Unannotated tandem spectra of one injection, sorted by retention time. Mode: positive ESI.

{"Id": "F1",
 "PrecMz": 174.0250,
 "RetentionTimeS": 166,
 "mass": [70.0686, 91.0549, 101.0388, 102.0336, 102.0410, 104.0491, 105.0732, 129.0337, 130.0293, 130.0659, 131.0294, 131.0752, 141.0784, 146.0911, 147.0418],
 "rel_int": [41, 92, 74, 430, 140, 47, 51, 236, 999, 134, 44, 95, 49, 67, 45]}

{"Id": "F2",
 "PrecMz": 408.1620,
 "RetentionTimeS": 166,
 "mass": [81.0723, 112.0916, 112.1111, 112.1196, 114.1076, 120.0869, 130.0907, 158.0913, 159.0833, 175.1202, 175.1272, 176.1042, 177.0989, 181.1115, 202.0812, 215.0970, 231.1194, 232.1458, 246.1576, 280.1217, 286.1618, 288.1302, 292.1374, 297.1928, 350.2003, 350.2149, 390.2180, 391.1844],
 "rel_int": [200, 206, 231, 451, 239, 200, 185, 342, 321, 999, 310, 260, 390, 218, 182, 206, 229, 363, 179, 245, 224, 206, 236, 242, 427, 356, 251, 270]}

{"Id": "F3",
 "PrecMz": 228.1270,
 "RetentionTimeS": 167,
 "mass": [83.0865, 99.0446, 112.1123, 113.1175],
 "rel_int": [235, 269, 999, 42]}

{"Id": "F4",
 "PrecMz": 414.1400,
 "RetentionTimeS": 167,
 "mass": [91.0555, 97.0420, 106.0658, 112.1116, 115.0488, 118.0639, 119.0496, 120.0833, 123.0431, 136.0747, 138.0531, 147.0435, 162.1006, 165.0566, 173.0718, 175.0886, 177.0974, 181.0833, 182.0852, 187.0929, 188.0752, 196.1516, 205.0999, 220.1313, 224.1078, 233.0889, 234.0904, 270.1129],
 "rel_int": [177, 124, 208, 377, 142, 349, 139, 233, 135, 865, 187, 289, 160, 999, 164, 320, 248, 217, 510, 228, 188, 135, 437, 356, 250, 399, 150, 925]}

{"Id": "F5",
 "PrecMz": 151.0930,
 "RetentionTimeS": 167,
 "mass": [69.0445, 69.0529, 70.0460, 77.0436, 79.0587, 80.0552, 83.0883, 92.0488, 93.0558, 93.0649, 94.0362, 95.0444, 106.0674, 106.0771, 107.0783, 108.0703, 109.0146, 109.0573, 117.0451, 118.0626, 121.0893, 122.0653, 123.0752, 124.0235, 124.0941, 135.0244, 136.0783],
 "rel_int": [999, 208, 123, 49, 49, 86, 49, 44, 207, 80, 42, 42, 211, 49, 156, 46, 195, 46, 42, 41, 56, 122, 54, 71, 42, 46, 83]}

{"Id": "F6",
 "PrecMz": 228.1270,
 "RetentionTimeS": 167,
 "mass": [55.0546, 83.0859, 96.0807, 99.0444, 112.1123, 113.1162],
 "rel_int": [60, 287, 40, 310, 999, 57]}

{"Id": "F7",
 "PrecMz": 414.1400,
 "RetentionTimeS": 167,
 "mass": [70.0657, 106.0660, 112.1130, 114.0900, 118.0643, 119.0470, 123.0441, 136.0777, 139.0768, 145.0678, 160.0783, 162.0414, 163.0389, 165.0538, 173.0729, 175.0879, 177.1001, 182.0784, 184.0740, 203.0786, 205.0975, 220.1307, 224.1145, 233.0971, 257.1116, 270.1072, 270.1201, 295.1640],
 "rel_int": [163, 197, 301, 293, 579, 136, 224, 999, 222, 155, 245, 161, 134, 450, 151, 412, 140, 142, 144, 167, 245, 279, 262, 172, 238, 256, 434, 153]}

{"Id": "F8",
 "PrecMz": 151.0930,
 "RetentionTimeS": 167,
 "mass": [55.0569, 56.0569, 65.0430, 68.0532, 69.0455, 77.0386, 79.0544, 80.0594, 81.0623, 92.0478, 92.0527, 93.0322, 93.0560, 95.0576, 105.0541, 105.0758, 106.0680, 109.0134, 110.0211, 119.0651, 124.0811, 132.0740, 134.0590, 135.0292, 136.0767, 136.0883, 137.0921, 148.0663],
 "rel_int": [108, 62, 54, 60, 999, 62, 52, 63, 61, 90, 74, 63, 260, 108, 78, 127, 188, 315, 62, 54, 44, 43, 189, 52, 44, 59, 129, 44]}

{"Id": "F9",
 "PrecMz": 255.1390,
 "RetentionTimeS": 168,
 "mass": [83.0850, 95.0585, 95.0673, 96.0461, 97.0760, 98.0628, 102.0517, 102.0606, 109.0700, 109.0759, 112.1124, 125.0700, 125.0771, 126.0553, 137.0695, 137.0775, 143.0846, 155.0824, 173.0859, 173.0945, 207.1545, 237.1563, 238.1733],
 "rel_int": [75, 187, 50, 71, 44, 42, 61, 136, 55, 158, 999, 78, 62, 151, 166, 105, 48, 470, 74, 108, 82, 61, 40]}

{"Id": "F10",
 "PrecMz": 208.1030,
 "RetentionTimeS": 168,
 "mass": [98.0986, 121.0941, 127.0503, 132.0801, 134.0971, 146.0958, 149.1185, 149.1264, 162.1277, 165.0802, 178.0870, 179.0883, 192.1010, 193.1086, 194.1142],
 "rel_int": [54, 44, 61, 41, 71, 42, 202, 68, 219, 55, 433, 59, 539, 999, 57]}

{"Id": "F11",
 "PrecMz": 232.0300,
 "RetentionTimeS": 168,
 "mass": [99.0073, 102.0347, 104.0286, 130.0288, 130.0654, 131.0328, 133.0271, 144.0435, 147.0479, 148.0403, 158.0614, 160.0403, 174.0562, 186.0556, 187.0583],
 "rel_int": [144, 41, 52, 885, 47, 55, 56, 80, 53, 192, 61, 164, 86, 999, 60]}

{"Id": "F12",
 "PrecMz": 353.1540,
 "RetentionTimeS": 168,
 "mass": [83.0722, 96.0564, 97.0656, 103.0539, 112.1118, 114.0657, 114.0920, 116.0875, 118.0517, 121.0652, 130.0499, 132.0824, 140.0826, 159.0927, 165.1353, 165.1442, 173.0895, 173.1029, 188.1062, 209.1370, 215.1136, 215.1264, 216.1216, 224.1769, 234.1423, 255.1711, 293.1494, 293.1593],
 "rel_int": [97, 194, 73, 154, 411, 999, 94, 98, 199, 149, 127, 98, 165, 85, 75, 184, 111, 95, 84, 80, 706, 124, 126, 71, 75, 95, 82, 83]}

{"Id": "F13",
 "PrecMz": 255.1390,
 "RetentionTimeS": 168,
 "mass": [83.0860, 95.0607, 100.0491, 102.0562, 109.0753, 112.1130, 125.0707, 137.0715, 155.0831, 173.0957, 237.1671, 238.1793],
 "rel_int": [137, 180, 44, 123, 87, 999, 105, 183, 200, 91, 45, 57]}

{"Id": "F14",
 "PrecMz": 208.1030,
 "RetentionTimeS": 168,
 "mass": [127.0491, 132.0831, 133.0877, 149.1206, 162.1291, 165.0796, 178.0861, 192.1027, 193.1105, 194.1154],
 "rel_int": [56, 45, 57, 302, 236, 100, 520, 654, 999, 119]}

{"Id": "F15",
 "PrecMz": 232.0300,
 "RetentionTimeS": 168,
 "mass": [99.0076, 102.0344, 104.0263, 130.0288, 133.0284, 144.0449, 147.0468, 148.0396, 160.0395, 174.0555, 186.0544, 187.0585],
 "rel_int": [160, 73, 70, 897, 63, 109, 79, 139, 193, 152, 999, 146]}

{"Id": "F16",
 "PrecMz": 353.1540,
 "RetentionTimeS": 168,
 "mass": [96.0553, 100.1103, 100.1152, 103.0558, 112.1118, 112.1167, 114.0666, 116.0852, 120.0612, 121.0672, 126.0622, 132.0717, 132.0824, 135.0810, 140.0795, 153.0657, 165.1375, 173.0932, 174.1122, 176.0874, 178.1021, 215.1135, 215.1271, 222.1248, 222.1606, 252.1357, 273.1231, 307.1882],
 "rel_int": [88, 76, 166, 150, 389, 136, 999, 202, 126, 237, 82, 82, 86, 81, 93, 97, 113, 142, 77, 87, 86, 819, 138, 94, 103, 128, 89, 85]}

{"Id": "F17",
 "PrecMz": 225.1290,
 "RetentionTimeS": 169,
 "mass": [81.0449, 83.0853, 95.0610, 112.1116, 125.0707, 143.0818, 143.0925],
 "rel_int": [472, 52, 479, 103, 999, 451, 87]}

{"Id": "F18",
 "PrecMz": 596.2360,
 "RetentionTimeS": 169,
 "mass": [157.0512, 196.1309, 214.1442, 215.1533, 232.1567, 233.1651, 388.1961, 578.2419, 579.2460],
 "rel_int": [54, 45, 465, 48, 224, 40, 49, 999, 258]}

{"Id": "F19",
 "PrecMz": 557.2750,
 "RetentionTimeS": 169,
 "mass": [110.0757, 167.0866, 189.0984, 221.0950, 226.9761, 241.1659, 242.1147, 267.1492, 327.1969, 329.1482, 330.1558, 332.1704, 363.1639, 365.1796, 377.1682, 377.1822, 395.1791, 395.1979, 396.1803, 420.2337, 421.2440, 429.2115, 468.2519, 526.3449, 539.2862, 539.3051, 540.2899, 540.3077],
 "rel_int": [148, 139, 213, 415, 171, 141, 152, 166, 150, 827, 252, 152, 159, 176, 362, 397, 999, 226, 187, 659, 182, 227, 152, 171, 785, 655, 402, 269]}

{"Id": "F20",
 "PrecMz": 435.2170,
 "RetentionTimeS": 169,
 "mass": [104.0762, 108.0553, 112.1115, 114.0921, 147.0764, 160.0709, 177.0943, 184.0817, 206.1295, 224.1413, 242.1320, 242.1476, 245.1009, 251.1284, 262.1949, 301.1422, 316.1925, 334.1936, 343.2006, 344.2078, 345.6988, 395.0904, 417.2321, 417.2505, 418.2045, 418.2319, 419.1870, 435.2222],
 "rel_int": [250, 238, 269, 216, 335, 238, 242, 209, 999, 421, 253, 508, 281, 190, 230, 221, 639, 461, 638, 387, 188, 223, 863, 242, 486, 243, 261, 510]}

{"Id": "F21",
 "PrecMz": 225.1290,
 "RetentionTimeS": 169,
 "mass": [81.0458, 95.0607, 112.1098, 125.0713, 126.0748, 143.0813],
 "rel_int": [794, 466, 106, 999, 49, 467]}

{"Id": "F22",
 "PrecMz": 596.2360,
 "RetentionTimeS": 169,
 "mass": [115.0365, 214.1452, 232.1546, 388.1955, 578.2444, 579.2507],
 "rel_int": [41, 460, 242, 43, 999, 249]}

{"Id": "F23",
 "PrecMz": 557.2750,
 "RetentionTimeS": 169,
 "mass": [112.1109, 126.1274, 143.1324, 160.0730, 174.0665, 177.1007, 213.1235, 214.1279, 221.0878, 253.0798, 256.1316, 260.1732, 280.1656, 329.1524, 330.1478, 332.1529, 335.2025, 348.1732, 355.0077, 367.2276, 381.0827, 395.1809, 400.2807, 420.2427, 526.3320, 526.3500, 539.2919, 557.2816],
 "rel_int": [174, 138, 136, 143, 136, 197, 140, 186, 240, 143, 181, 145, 131, 577, 318, 134, 134, 165, 131, 140, 188, 600, 134, 247, 245, 206, 999, 555]}

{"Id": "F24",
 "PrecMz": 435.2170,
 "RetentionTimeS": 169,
 "mass": [74.0625, 110.1017, 136.0858, 139.0793, 145.0617, 160.0726, 174.0712, 177.0946, 189.0937, 206.1341, 208.1061, 217.1222, 224.1446, 242.1522, 259.1075, 267.0824, 316.1864, 316.1995, 318.1917, 343.1938, 343.2115, 391.2343, 417.2324, 417.2532, 418.2010, 418.2186, 418.2338, 435.2113],
 "rel_int": [242, 216, 296, 242, 213, 231, 222, 275, 225, 999, 275, 213, 219, 834, 278, 254, 613, 461, 275, 319, 464, 257, 990, 233, 256, 220, 245, 560]}

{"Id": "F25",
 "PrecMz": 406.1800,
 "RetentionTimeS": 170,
 "mass": [97.0280, 97.0327, 112.1129, 114.0709, 115.0412, 157.0495, 173.0652, 214.1442, 215.1427, 232.0699, 232.1574, 274.1693, 346.1609, 388.1954, 389.2002, 406.1745],
 "rel_int": [41, 76, 76, 45, 110, 229, 40, 999, 44, 67, 238, 48, 41, 459, 70, 46]}

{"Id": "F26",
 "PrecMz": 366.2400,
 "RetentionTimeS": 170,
 "mass": [83.0846, 99.0091, 100.1151, 101.1178, 105.0349, 112.1126, 112.1209, 113.1212, 129.0763, 135.0819, 136.0795, 138.0517, 138.0598, 143.0756, 156.0650, 160.0378, 160.0838, 202.1352, 208.0713, 208.0986, 239.0816, 255.1730, 263.1396, 265.1618, 267.1688, 305.0186, 321.1555, 332.2718],
 "rel_int": [77, 78, 506, 73, 149, 999, 196, 78, 83, 133, 81, 221, 172, 83, 314, 86, 95, 76, 78, 85, 86, 157, 76, 86, 136, 74, 99, 114]}

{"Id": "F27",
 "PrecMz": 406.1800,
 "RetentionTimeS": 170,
 "mass": [97.0287, 112.1128, 115.0376, 115.0436, 132.0654, 157.0497, 214.1449, 215.1462, 232.0593, 232.1537, 388.1964, 389.1940, 389.2147],
 "rel_int": [122, 58, 106, 82, 110, 169, 999, 146, 65, 252, 424, 44, 75]}

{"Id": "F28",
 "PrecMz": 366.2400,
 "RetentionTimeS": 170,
 "mass": [100.1103, 100.1216, 110.0611, 112.1130, 114.1033, 120.0851, 128.0842, 135.0741, 135.0852, 138.0502, 138.0585, 156.0655, 161.0807, 163.0478, 195.0770, 206.1236, 264.1017, 267.1755, 292.2044, 306.1799, 349.1897],
 "rel_int": [114, 66, 48, 999, 42, 61, 42, 42, 45, 92, 286, 188, 43, 43, 41, 80, 66, 154, 54, 49, 60]}

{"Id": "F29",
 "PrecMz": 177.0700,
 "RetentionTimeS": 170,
 "mass": [68.0490, 72.0444, 76.0505, 79.0599, 91.0558, 95.0640, 96.0440, 96.0525, 103.0471, 103.0565, 105.0493, 108.0835, 109.0309, 117.0551, 119.0912, 120.0920, 122.0637, 123.0649, 131.0910, 133.0768, 134.1003, 135.0813, 145.0936, 150.0458, 150.0546, 152.0537, 161.1111, 175.0578],
 "rel_int": [52, 120, 58, 64, 193, 49, 999, 420, 62, 65, 47, 65, 45, 161, 50, 151, 58, 66, 47, 54, 52, 58, 58, 52, 45, 75, 58, 50]}

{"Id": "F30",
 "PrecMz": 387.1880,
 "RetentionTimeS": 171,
 "mass": [88.0395, 111.0432, 111.0856, 112.1108, 114.0916, 120.0818, 145.0695, 159.1227, 160.0775, 171.0961, 177.0959, 177.1034, 178.1255, 196.1308, 200.1202, 209.1196, 211.1437, 214.1468, 215.1088, 238.1488, 255.1724, 268.1572, 269.2023, 286.1703, 286.1861, 286.1955, 369.2071, 370.2085],
 "rel_int": [112, 91, 140, 159, 188, 90, 98, 116, 117, 109, 115, 96, 156, 122, 99, 100, 110, 906, 174, 97, 999, 93, 135, 152, 228, 91, 106, 93]}

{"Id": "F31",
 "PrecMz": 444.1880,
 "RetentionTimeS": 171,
 "mass": [72.0818, 98.0656, 110.0735, 114.0988, 118.0645, 120.0764, 120.0844, 128.0695, 131.0454, 144.1410, 146.0598, 148.0717, 158.1076, 174.0567, 177.0977, 192.0690, 193.9668, 201.1246, 217.1193, 234.0736, 241.1328, 243.1095, 263.1375, 263.1560, 278.1020, 279.1039, 338.0974, 344.1880],
 "rel_int": [999, 155, 113, 163, 335, 128, 172, 125, 126, 108, 124, 120, 101, 603, 109, 322, 198, 109, 101, 119, 97, 127, 598, 167, 230, 120, 122, 103]}

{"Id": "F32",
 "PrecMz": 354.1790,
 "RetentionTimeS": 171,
 "mass": [96.0433, 98.0658, 100.1157, 110.0720, 112.1134, 113.1179, 125.1040, 126.0546, 127.0173, 133.0942, 140.0754, 153.0710, 176.1209, 181.0088, 220.0670, 223.1501, 227.1714, 239.1218, 255.1006, 255.1677, 270.1401, 272.2065, 282.1704, 284.1013, 294.1905, 326.0777, 337.1764, 337.1982],
 "rel_int": [113, 96, 73, 108, 999, 79, 107, 76, 80, 244, 136, 92, 71, 91, 87, 102, 74, 78, 275, 71, 72, 75, 86, 85, 106, 129, 90, 114]}

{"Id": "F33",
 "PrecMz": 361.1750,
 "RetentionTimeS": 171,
 "mass": [86.0997, 104.1118, 108.0560, 112.1137, 114.0642, 116.0810, 118.0505, 126.0584, 134.1008, 152.1206, 160.0706, 162.0830, 165.1100, 182.0892, 200.1271, 215.1205, 222.1465, 227.1153, 228.1341, 240.1563, 240.1704, 242.1541, 260.1620, 275.1223, 290.2639, 343.1994, 344.1724, 344.1885],
 "rel_int": [115, 123, 117, 208, 352, 234, 999, 133, 123, 136, 937, 163, 133, 109, 384, 125, 166, 120, 403, 427, 484, 130, 187, 156, 170, 173, 181, 124]}

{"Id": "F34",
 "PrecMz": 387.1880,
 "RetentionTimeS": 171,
 "mass": [97.0330, 108.0591, 112.1120, 114.0937, 115.0435, 118.0500, 120.0790, 128.0688, 160.0736, 177.1005, 178.0941, 184.0676, 193.1191, 193.1285, 209.1339, 211.1348, 214.1449, 215.1090, 234.1638, 236.1629, 250.1551, 255.1702, 256.1807, 265.1628, 284.1242, 286.1779, 343.1981, 370.2438],
 "rel_int": [91, 102, 256, 173, 84, 149, 117, 115, 194, 197, 106, 98, 144, 131, 128, 108, 777, 137, 93, 124, 125, 999, 110, 108, 92, 158, 96, 103]}

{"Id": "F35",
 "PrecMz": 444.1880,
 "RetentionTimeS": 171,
 "mass": [72.0769, 72.0821, 99.0437, 111.0576, 112.1138, 116.0818, 118.0661, 120.0850, 146.0645, 147.0754, 148.1077, 164.0655, 174.0550, 174.0676, 177.1014, 177.1483, 182.0811, 189.1017, 192.0673, 196.0628, 210.1488, 228.1006, 263.1344, 263.1477, 264.1422, 283.1645, 426.1903, 427.2267],
 "rel_int": [165, 819, 175, 138, 200, 215, 503, 208, 263, 229, 221, 144, 999, 148, 182, 144, 247, 176, 303, 141, 135, 141, 341, 460, 186, 239, 146, 133]}

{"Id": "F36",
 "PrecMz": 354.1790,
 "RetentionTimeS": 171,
 "mass": [108.0542, 112.1115, 114.0899, 120.0777, 130.0899, 133.0905, 144.0729, 145.0645, 157.0960, 165.0755, 165.0979, 169.1344, 178.1192, 183.1171, 210.1571, 226.0713, 230.0780, 236.1169, 243.1102, 246.1125, 254.1185, 255.0961, 255.1695, 272.0808, 273.1077, 294.1745, 294.2002, 337.1828],
 "rel_int": [121, 999, 195, 147, 109, 121, 177, 135, 154, 153, 129, 102, 116, 104, 285, 118, 101, 229, 135, 102, 157, 161, 431, 163, 102, 107, 206, 119]}

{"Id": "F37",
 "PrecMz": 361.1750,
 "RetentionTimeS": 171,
 "mass": [74.0650, 84.0442, 95.0858, 109.0779, 112.1090, 116.0786, 116.0865, 118.0507, 135.0858, 160.0731, 178.1246, 192.1125, 194.1536, 200.1310, 200.1407, 210.1263, 215.1174, 222.1467, 222.1646, 228.1363, 240.1598, 242.1493, 279.1111, 286.1745, 292.1306, 326.1807, 329.1873, 344.1652],
 "rel_int": [114, 108, 136, 139, 126, 186, 243, 914, 141, 999, 132, 272, 111, 261, 129, 108, 199, 215, 136, 715, 645, 168, 110, 177, 124, 128, 135, 169]}

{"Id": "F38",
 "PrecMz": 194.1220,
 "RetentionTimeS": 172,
 "mass": [67.0543, 77.0393, 83.0886, 93.0557, 95.0494, 95.0615, 95.0700, 96.0503, 106.0621, 107.0519, 112.0723, 112.0834, 112.9966, 113.0750, 120.0873, 121.0900, 122.0943, 135.1046, 135.1125, 140.0562, 147.1030, 150.0755, 151.0672, 160.1108, 161.1172, 165.0683, 176.1425, 194.1208],
 "rel_int": [108, 63, 150, 65, 152, 999, 129, 56, 87, 66, 96, 60, 61, 199, 219, 763, 74, 77, 123, 70, 59, 62, 102, 70, 116, 76, 253, 65]}

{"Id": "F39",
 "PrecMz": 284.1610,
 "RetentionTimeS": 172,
 "mass": [84.0803, 86.0666, 104.1127, 110.0628, 111.0463, 112.1132, 116.0807, 120.0545, 122.0712, 124.0770, 125.0607, 138.0547, 139.0965, 140.0786, 156.0569, 156.0673, 160.9911, 164.0421, 166.9985, 167.0879, 184.0963, 184.1383, 185.0912, 221.1276, 226.1521, 266.1635, 267.1799, 284.1649],
 "rel_int": [78, 73, 114, 250, 99, 999, 74, 86, 111, 79, 76, 251, 100, 129, 94, 120, 193, 100, 93, 123, 83, 121, 95, 91, 210, 204, 79, 86]}

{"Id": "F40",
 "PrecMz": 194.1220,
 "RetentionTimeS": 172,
 "mass": [68.0571, 81.0731, 89.0662, 95.0617, 104.0528, 105.0329, 106.0656, 107.0498, 112.0521, 112.0814, 113.0754, 120.0826, 121.0898, 131.0833, 134.0927, 134.1020, 135.0486, 135.0789, 146.0958, 147.1124, 152.0636, 160.1143, 161.1178, 161.1285, 165.0754, 176.1457, 177.1369, 179.1055],
 "rel_int": [43, 43, 60, 999, 42, 53, 61, 76, 56, 70, 97, 65, 435, 51, 89, 101, 94, 70, 122, 53, 70, 56, 74, 44, 68, 122, 49, 95]}

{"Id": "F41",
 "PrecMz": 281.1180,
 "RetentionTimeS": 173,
 "mass": [81.0494, 83.0539, 83.0651, 107.0519, 108.0807, 109.0733, 110.0936, 110.1031, 112.1139, 122.0599, 123.0916, 136.0755, 147.0922, 151.0887, 152.0744, 152.1399, 153.1011, 155.0821, 180.1424, 182.0623, 182.0772, 192.1864, 199.0735, 199.1240, 200.1154, 200.1290, 264.1639, 265.1070],
 "rel_int": [141, 201, 210, 221, 186, 391, 181, 526, 629, 145, 323, 206, 218, 144, 184, 488, 999, 162, 182, 251, 202, 141, 558, 162, 165, 187, 168, 182]}

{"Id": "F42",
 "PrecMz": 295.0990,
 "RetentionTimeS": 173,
 "mass": [84.0447, 103.0528, 103.0602, 105.0332, 112.1113, 120.0813, 121.0849, 131.0501, 136.0748, 150.0778, 166.0881, 186.0911],
 "rel_int": [106, 50, 57, 56, 93, 999, 81, 62, 57, 198, 53, 70]}

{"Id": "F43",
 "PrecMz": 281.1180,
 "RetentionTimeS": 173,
 "mass": [70.0664, 107.0647, 109.0799, 110.0967, 123.0904, 131.0836, 134.0601, 136.0744, 152.0894, 152.1449, 153.1022, 154.0972, 155.0775, 155.1074, 162.1129, 170.0959, 181.0592, 182.0664, 192.1738, 194.1265, 199.0714, 199.0806, 199.1363, 200.1002, 200.1225, 209.1615, 247.1695, 264.1445],
 "rel_int": [112, 135, 195, 128, 153, 130, 169, 167, 118, 327, 999, 195, 108, 149, 190, 113, 185, 289, 156, 108, 383, 124, 152, 236, 128, 207, 133, 139]}

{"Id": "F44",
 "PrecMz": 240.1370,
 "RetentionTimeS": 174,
 "mass": [73.0765, 85.0726, 85.0792, 95.0554, 96.0851, 97.0675, 108.0823, 111.0376, 112.0758, 112.1126, 113.0737, 114.0875, 114.0947, 129.0672, 136.1100, 136.1165, 140.0829, 140.1082, 141.0656, 155.1537, 166.1247, 167.1550, 176.1094, 183.1487, 194.1033, 195.1491, 222.1811, 223.1953],
 "rel_int": [103, 262, 275, 142, 514, 169, 111, 104, 130, 999, 240, 282, 762, 205, 120, 119, 118, 837, 118, 230, 172, 308, 140, 150, 173, 245, 181, 212]}

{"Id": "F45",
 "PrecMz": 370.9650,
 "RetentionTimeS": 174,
 "mass": [108.0871, 112.1092, 112.1176, 114.0925, 115.0977, 128.0734, 131.1167, 160.9934, 182.1593, 204.9846, 209.1651, 210.1494, 224.1287, 227.1173, 227.1730, 227.1844, 228.1697, 244.2031, 261.1572, 273.1597, 300.1831],
 "rel_int": [45, 111, 126, 999, 77, 57, 71, 256, 93, 235, 49, 278, 81, 47, 378, 222, 54, 95, 43, 44, 156]}

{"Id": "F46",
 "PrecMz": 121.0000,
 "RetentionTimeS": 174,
 "mass": [53.0414, 65.0406, 66.0407, 67.0529, 77.0383, 77.0451, 78.0307, 78.0371, 79.0545, 79.0615, 81.0679, 81.0736, 91.0575, 92.0518, 92.0633, 93.0263, 93.0352, 93.0618, 94.0637, 103.0513, 103.0563, 104.0555, 105.0711, 106.0603, 106.0676, 107.0750, 109.8657],
 "rel_int": [57, 999, 63, 57, 860, 117, 97, 185, 749, 440, 47, 63, 52, 78, 83, 50, 323, 65, 162, 43, 93, 256, 60, 506, 800, 746, 55]}

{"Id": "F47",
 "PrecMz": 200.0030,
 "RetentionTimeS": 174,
 "mass": [83.0528, 89.0386, 101.0591, 102.0330, 104.0275, 115.0534, 116.0499, 117.0525, 130.0282, 144.0428, 144.0522, 145.0515, 155.0577, 172.0416, 173.0402, 184.0826],
 "rel_int": [41, 194, 58, 139, 571, 41, 568, 48, 154, 383, 178, 42, 45, 999, 97, 47]}

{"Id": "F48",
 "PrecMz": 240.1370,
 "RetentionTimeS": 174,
 "mass": [55.0543, 83.0842, 84.0507, 85.0751, 95.0532, 96.0800, 101.0703, 109.0762, 112.0764, 112.1141, 113.0691, 113.0779, 114.0924, 114.1003, 123.0462, 124.1130, 134.0957, 140.0881, 140.1072, 141.0547, 155.1500, 169.0784, 178.1184, 194.0915, 194.1264, 196.1126, 222.1910, 223.1791],
 "rel_int": [125, 237, 105, 168, 102, 217, 143, 194, 154, 772, 157, 132, 418, 139, 99, 117, 103, 166, 999, 254, 125, 260, 109, 129, 175, 151, 696, 127]}

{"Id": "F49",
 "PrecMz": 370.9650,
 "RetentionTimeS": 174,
 "mass": [96.0786, 100.1108, 111.0457, 112.1129, 114.0918, 115.0991, 128.0701, 131.1184, 160.9913, 204.9815, 206.1162, 209.1681, 210.1470, 227.1769, 241.1554, 300.1841],
 "rel_int": [56, 40, 73, 161, 999, 48, 52, 41, 184, 94, 99, 48, 50, 385, 50, 105]}

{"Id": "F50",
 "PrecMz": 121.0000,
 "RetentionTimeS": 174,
 "mass": [54.0046, 65.0405, 66.0469, 74.0147, 77.0395, 78.0394, 79.0452, 79.0530, 79.0592, 80.0498, 80.0603, 81.0519, 81.0681, 91.0550, 92.0462, 92.0555, 93.0372, 93.0467, 94.0672, 103.0518, 104.0474, 105.0470, 105.0581, 105.0746, 106.0671, 107.0744, 119.0566],
 "rel_int": [41, 663, 63, 106, 690, 47, 86, 475, 67, 52, 61, 54, 45, 41, 47, 54, 54, 212, 43, 167, 61, 45, 45, 41, 999, 516, 41]}

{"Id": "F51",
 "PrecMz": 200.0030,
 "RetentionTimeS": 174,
 "mass": [89.0390, 93.0329, 102.0321, 102.0376, 104.0264, 104.0335, 105.0314, 112.1159, 115.0571, 116.0499, 117.0508, 127.0549, 130.0269, 144.0456, 145.0668, 172.0406, 172.0848, 173.0418, 182.0982],
 "rel_int": [205, 110, 178, 81, 478, 123, 50, 48, 56, 759, 77, 44, 136, 774, 44, 999, 51, 138, 57]}

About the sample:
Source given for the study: cover crops
Preparation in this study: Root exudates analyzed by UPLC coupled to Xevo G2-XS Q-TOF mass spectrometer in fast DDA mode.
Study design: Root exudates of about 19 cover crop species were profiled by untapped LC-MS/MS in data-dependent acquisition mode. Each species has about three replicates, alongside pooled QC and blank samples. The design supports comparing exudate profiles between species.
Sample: material: root exudate
Data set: CoverCrop RootExudates LCMS/MS DDA
